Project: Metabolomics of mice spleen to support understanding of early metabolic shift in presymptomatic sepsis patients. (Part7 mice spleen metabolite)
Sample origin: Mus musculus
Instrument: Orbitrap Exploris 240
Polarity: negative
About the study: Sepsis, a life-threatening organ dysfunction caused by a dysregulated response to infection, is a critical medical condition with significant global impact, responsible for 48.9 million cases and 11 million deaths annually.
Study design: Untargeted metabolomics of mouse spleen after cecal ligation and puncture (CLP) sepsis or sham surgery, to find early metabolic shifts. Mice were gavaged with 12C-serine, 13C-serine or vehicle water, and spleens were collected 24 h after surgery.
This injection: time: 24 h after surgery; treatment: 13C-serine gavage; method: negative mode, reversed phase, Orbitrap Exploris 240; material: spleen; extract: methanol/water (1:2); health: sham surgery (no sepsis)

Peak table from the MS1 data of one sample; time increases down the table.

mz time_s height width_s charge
347.832 2 1.0e5 10 -
349.829 3 9.3e4 8 -
133.907 4 8.1e4 4 -
219.845 5 1.7e5 11 -
201.889 6 1.9e5 10 -
163.847 6 1.2e5 8 -
123.902 6 1.1e5 7 -
203.886 6 1.1e5 10 -
221.842 6 1.1e5 10 -
157.899 6 9.8e4 10 -
207.837 7 3.4e5 8 -
205.840 7 3.3e5 9 -
161.850 7 1.4e5 8 -
167.928 7 3.3e5 13 -
102.949 8 3.4e5 3 -
169.925 8 1.1e5 12 -
234.924 8 6.6e4 11 -
159.897 8 6.3e4 9 -
213.915 9 2.1e5 12 -
209.834 9 1.2e5 8 -
129.867 9 1.1e5 10 -
148.879 9 7.3e4 10 -
219.952 9 6.5e4 14 -
188.933 12 9.2e4 13 -
232.931 12 6.9e4 56 -
304.869 12 2.8e5 35 1
348.859 12 2.6e5 48 -
656.715 12 2.6e5 12 1
511.793 12 2.5e5 16 1
465.787 12 2.1e5 49 1
102.934 12 1.2e5 12 -
349.868 12 9.2e4 10 -
150.983 12 9.0e4 23 -
496.790 12 7.3e4 7 -
611.718 12 6.9e4 14 1
654.720 12 5.8e4 7 1
100.905 13 1.2e5 11 -
274.859 13 1.1e5 35 -
362.875 13 9.1e4 16 -
184.957 13 7.4e4 17 -
188.942 13 6.7e4 14 -
484.789 13 5.8e4 21 -
100.904 13 5.8e4 8 -
98.907 14 4.0e5 11 -
180.900 14 3.2e5 19 -
308.864 14 1.7e5 11 -
144.943 14 1.5e5 13 -
482.790 14 1.0e5 9 -
554.720 14 8.3e4 9 -
334.864 14 8.1e4 8 -
330.887 14 8.0e4 13 -
138.907 14 8.0e4 12 -
121.913 14 7.4e4 11 -
328.827 14 7.3e4 13 -
346.865 14 5.9e4 53 -
270.866 14 5.7e4 21 -
148.919 14 5.5e4 53 -
262.858 14 5.5e4 14 -
461.795 14 1.3e5 45 -
335.862 14 6.5e4 8 -
136.863 15 4.8e5 21 -
326.830 15 2.0e5 11 -
234.761 15 1.5e5 9 -
159.887 15 7.2e4 13 -
298.835 15 5.7e4 11 -
157.872 16 4.2e5 26 -
307.856 16 2.2e5 52 -
232.764 16 1.9e5 15 -
182.897 16 1.1e5 18 -
230.766 16 9.9e4 11 -
138.860 16 7.6e4 23 -
416.797 17 8.7e4 28 1
159.869 17 1.1e5 29 -
453.786 17 8.4e4 51 -
178.880 19 6.2e4 26 -
102.934 22 8.6e4 29 -
122.894 27 5.5e4 38 -
102.949 34 3.3e5 6 -
463.794 34 1.2e5 45 -
123.902 37 1.9e5 31 -
129.867 38 1.5e5 41 -
315.864 38 1.2e5 40 -
165.844 38 5.6e4 34 -
68.996 39 2.6e5 7 -
219.863 39 2.0e5 37 -
189.871 39 1.6e5 41 -
242.887 39 6.5e4 31 -
209.834 40 1.6e5 36 -
205.840 42 5.0e5 33 -
100.934 42 4.3e5 3 -
129.936 42 3.4e5 3 -
187.874 42 2.3e5 39 -
163.847 42 2.0e5 34 -
123.902 42 2.0e5 14 -
173.926 42 1.6e5 3 -
144.923 42 1.4e5 13 -
123.878 42 1.2e5 32 -
143.884 42 1.1e5 39 -
85.947 42 1.0e5 3 -
119.908 42 9.2e4 4 -
169.907 42 8.7e4 43 -
145.881 42 7.2e4 37 -
197.808 42 6.9e4 32 -
195.811 42 6.4e4 30 -
210.879 42 6.2e4 27 -
68.996 44 3.1e5 4 -
102.949 47 3.3e5 15 -
161.850 50 1.9e5 33 -
275.919 50 9.1e4 27 -
148.879 50 8.2e4 40 -
352.853 50 8.1e4 51 -
213.873 51 1.1e5 39 -
293.885 51 8.0e4 19 -
157.863 51 5.6e4 26 -
238.875 52 1.1e5 34 -
265.890 52 7.6e4 20 -
102.934 53 8.0e4 12 -
68.996 54 4.7e5 15 -
102.949 54 4.1e5 7 -
163.941 54 3.8e5 22 -
179.936 54 2.6e5 35 -
154.947 54 2.2e5 7 -
143.935 54 2.2e5 19 -
153.913 54 2.0e5 44 -
196.941 54 1.9e5 6 -
223.902 54 1.7e5 36 -
152.979 54 1.3e5 6 -
200.933 54 1.1e5 7 -
103.920 54 8.5e4 30 -
498.785 54 8.3e4 22 -
308.864 54 7.8e4 7 -
161.926 54 7.2e4 11 -
335.862 54 6.3e4 3 -
270.866 54 6.1e4 7 -
142.947 54 5.8e4 7 -
157.872 55 4.3e5 7 -
170.941 55 4.0e5 7 -
344.866 55 3.6e5 6 1
239.903 55 3.5e5 10 -
136.910 55 3.3e5 10 -
126.881 55 2.7e5 7 -
233.931 55 2.3e5 33 -
128.878 55 2.0e5 7 -
179.981 55 1.6e5 7 -
197.940 55 1.5e5 7 -
257.914 55 1.4e5 11 -
159.869 55 1.3e5 6 -
494.790 55 1.2e5 7 1
334.838 55 1.2e5 7 1
138.907 55 1.1e5 10 -
199.936 55 8.5e4 7 -
160.893 55 7.5e4 9 -
248.887 55 7.4e4 7 -
163.929 55 7.1e4 7 -
285.909 55 7.0e4 11 -
258.916 55 6.8e4 7 -
136.984 55 6.2e4 6 -
151.897 55 5.5e4 32 -
193.877 55 5.4e4 9 -
229.874 55 3.2e5 58 -
160.842 55 3.0e5 7 -
162.839 55 2.9e5 7 -
199.899 55 2.8e5 44 -
170.871 55 2.2e5 7 -
172.868 55 1.6e5 7 -
133.907 55 1.5e5 41 -
231.871 55 1.3e5 18 -
187.861 55 1.2e5 6 -
326.830 55 9.7e4 7 -
197.890 55 8.4e4 7 -
153.900 55 8.0e4 7 -
189.858 55 7.3e4 7 -
146.931 55 6.3e4 58 -
215.926 55 6.3e4 7 -
123.902 56 2.2e5 8 -
236.930 56 1.6e5 35 -
162.893 56 9.9e4 10 -
164.836 56 9.8e4 7 -
117.936 56 7.0e4 21 -
210.885 56 6.9e4 6 -
92.920 56 6.6e4 10 -
134.988 57 4.9e5 7 -
256.955 57 1.7e5 7 -
162.983 57 1.5e5 7 -
208.977 57 6.3e4 7 -
150.983 57 1.3e5 7 -
91.912 57 1.2e5 58 -
246.965 58 9.6e4 7 -
183.848 58 7.5e4 7 -
210.950 58 6.3e4 7 -
185.845 58 5.9e4 7 -
228.960 59 6.0e4 9 -
248.904 59 1.2e5 39 -
597.151 59 1.1e5 3 2
303.913 59 7.3e4 29 -
237.930 59 7.1e4 22 -
220.909 59 6.6e4 39 -
273.193 60 1.6e5 3 -
275.906 60 1.4e5 4 -
289.949 60 1.4e5 3 1
205.936 60 7.3e4 32 -
262.930 60 6.7e4 3 -
312.917 60 5.8e4 4 -
402.917 61 4.6e5 3 1
131.984 61 3.6e5 3 1
304.871 61 3.5e5 3 1
302.874 61 2.8e5 3 1
386.939 61 2.7e5 3 -
312.903 61 2.6e5 3 -
418.892 61 2.5e5 3 1
320.886 61 2.4e5 4 -
294.880 61 2.2e5 4 1
314.900 61 2.1e5 2 -
434.867 61 1.8e5 3 1
178.949 61 1.6e5 3 -
516.897 61 1.5e5 3 1
116.986 61 1.5e5 3 -
110.943 61 1.5e5 3 -
115.989 61 1.3e5 3 -
532.874 61 1.3e5 3 -
387.940 61 1.2e5 3 -
154.933 61 1.2e5 3 -
144.904 61 1.2e5 3 -
102.989 61 1.1e5 3 -
548.849 61 1.1e5 3 1
388.937 61 1.1e5 3 1
340.946 61 1.1e5 3 -
276.876 61 1.0e5 3 -
260.919 61 9.5e4 3 -
156.930 61 9.4e4 2 -
244.964 61 8.7e4 3 -
276.914 61 8.0e4 3 -
112.940 61 7.8e4 3 -
302.913 61 7.4e4 3 -
317.886 61 7.3e4 3 -
325.881 61 7.3e4 3 -
274.879 61 7.0e4 3 -
278.874 61 6.4e4 3 -
535.647 61 6.4e4 3 2
327.877 61 6.3e4 3 -
276.953 61 6.3e4 3 -
307.908 61 6.2e4 3 -
389.886 61 6.1e4 3 -
328.880 61 5.7e4 2 -
188.894 61 5.7e4 3 -
534.871 61 5.7e4 3 -
118.966 61 5.5e4 3 -
136.872 61 2.3e5 3 -
566.625 61 9.5e4 3 -
138.869 61 6.2e4 3 -
134.875 62 2.0e5 3 -
180.862 62 1.0e5 3 -
152.978 62 9.0e4 3 -
178.865 62 8.8e4 3 -
579.163 62 8.3e4 3 2
182.859 62 5.9e4 3 -
291.029 63 2.8e5 2 -
282.157 63 2.4e5 3 -
226.966 63 6.9e4 3 -
84.991 64 1.1e5 4 -
323.146 64 7.9e4 3 -
130.958 65 5.0e5 3 -
248.918 65 2.7e5 3 -
342.984 65 2.3e5 3 -
327.010 65 1.9e5 3 -
98.974 65 1.2e5 3 -
146.946 65 1.2e5 2 -
196.894 65 1.1e5 5 -
344.854 65 6.8e4 3 -
258.038 66 4.8e5 3 -
176.936 66 3.9e5 3 -
194.946 66 2.1e5 3 -
295.995 66 1.1e5 3 -
132.946 66 3.5e5 2 -
237.989 66 2.0e5 3 -
289.033 66 1.7e5 3 -
301.199 66 1.4e5 4 -
273.038 66 1.1e5 3 -
229.012 67 4.0e5 3 -
171.006 67 3.4e5 3 -
163.847 67 3.3e5 2 -
161.850 67 2.8e5 3 -
101.024 67 1.8e5 5 -
201.071 67 1.4e5 5 -
107.045 67 1.4e5 3 -
244.963 67 1.3e5 3 -
136.910 67 1.3e5 3 -
138.860 67 1.2e5 3 -
168.991 67 5.9e4 5 -
179.056 68 4.6e5 3 -
79.957 68 3.2e5 3 -
125.873 68 2.8e5 3 -
209.834 68 2.8e5 3 -
384.037 68 2.6e5 3 -
114.020 68 2.5e5 4 -
115.004 68 2.4e5 4 -
257.819 68 2.0e5 2 -
221.926 68 1.9e5 3 -
221.984 68 1.7e5 3 -
127.870 68 1.6e5 3 -
99.009 68 1.4e5 4 -
125.004 68 1.1e5 3 -
85.029 68 1.0e5 5 -
215.868 68 9.6e4 3 -
173.009 68 8.6e4 5 -
87.009 68 2.6e5 4 -
125.007 68 2.5e5 3 -
129.936 68 2.1e5 3 -
269.938 68 2.0e5 3 -
96.960 68 1.6e5 8 -
178.815 68 1.6e5 3 -
137.036 68 1.5e5 2 -
223.932 68 8.0e4 3 -
180.813 68 7.8e4 3 -
242.115 69 3.1e5 3 -
111.009 69 2.8e5 5 -
142.944 69 2.6e5 5 -
300.049 69 1.6e5 3 -
133.014 69 1.5e5 8 -
158.931 69 1.2e5 5 -
310.941 69 1.2e5 3 -
267.072 69 1.1e5 3 -
155.937 69 5.6e4 3 -
175.942 69 4.8e5 5 -
233.930 69 4.8e5 4 -
189.940 69 4.5e5 5 -
186.934 69 4.0e5 4 -
141.936 69 4.0e5 5 -
181.029 69 2.3e5 3 -
177.913 69 2.2e5 3 -
205.035 69 1.9e5 8 -
343.093 69 1.8e5 3 -
168.981 69 1.6e5 2 -
269.089 69 1.2e5 3 -
203.937 69 1.1e5 3 -
85.947 69 1.0e5 6 -
176.942 69 8.1e4 5 -
91.004 69 6.2e4 5 -
142.936 69 6.2e4 3 -
245.089 70 3.7e5 3 -
211.084 70 2.8e5 3 -
166.018 70 1.8e5 2 -
299.919 70 9.5e4 3 -
362.875 70 7.2e4 8 -
248.108 71 2.7e5 3 -
238.050 71 1.8e5 3 -
260.136 71 1.6e5 3 -
163.025 71 2.7e5 4 -
101.072 71 2.0e5 2 -
103.004 71 1.9e5 5 -
113.072 71 1.8e5 3 -
124.991 71 1.7e5 3 -
217.976 71 1.1e5 3 -
176.070 71 9.0e4 3 -
72.009 71 7.3e4 5 -
268.964 71 5.8e4 4 -
298.115 72 3.4e5 3 -
156.078 72 3.3e5 3 -
184.073 72 2.4e5 3 -
174.102 72 2.0e5 2 -
178.083 72 1.8e5 3 -
181.072 72 1.7e5 5 -
222.072 72 1.3e5 3 -
355.136 72 1.3e5 2 -
375.154 72 1.2e5 2 -
273.030 72 1.1e5 3 -
296.038 72 9.2e4 3 -
151.077 73 4.3e5 3 -
282.121 73 2.9e5 3 -
217.049 73 2.3e5 5 -
430.208 73 2.2e5 3 -
154.015 73 1.6e5 3 -
306.101 73 7.2e4 3 -
286.974 73 3.6e5 3 -
245.971 73 2.9e5 3 -
383.100 73 2.1e5 3 -
353.090 73 2.0e5 2 -
347.018 73 1.8e5 3 -
152.996 73 1.6e5 3 -
253.050 73 1.3e5 2 -
146.054 73 1.2e5 3 -
251.079 73 1.0e5 3 -
113.024 73 1.0e5 6 -
369.122 73 9.8e4 3 -
330.178 73 9.3e4 3 -
143.035 73 6.7e4 8 -
354.073 73 6.5e4 3 -
329.206 73 6.1e4 4 -
253.979 73 5.5e4 3 -
393.133 74 2.8e5 2 -
224.804 74 2.0e5 2 -
268.105 74 1.5e5 3 -
322.083 74 1.3e5 2 -
208.093 74 9.2e4 3 -
75.009 74 7.9e4 6 -
200.973 74 5.5e4 3 -
235.942 75 1.4e5 3 -
277.051 75 1.2e5 3 -
445.168 75 1.2e5 2 -
226.802 75 1.2e5 3 -
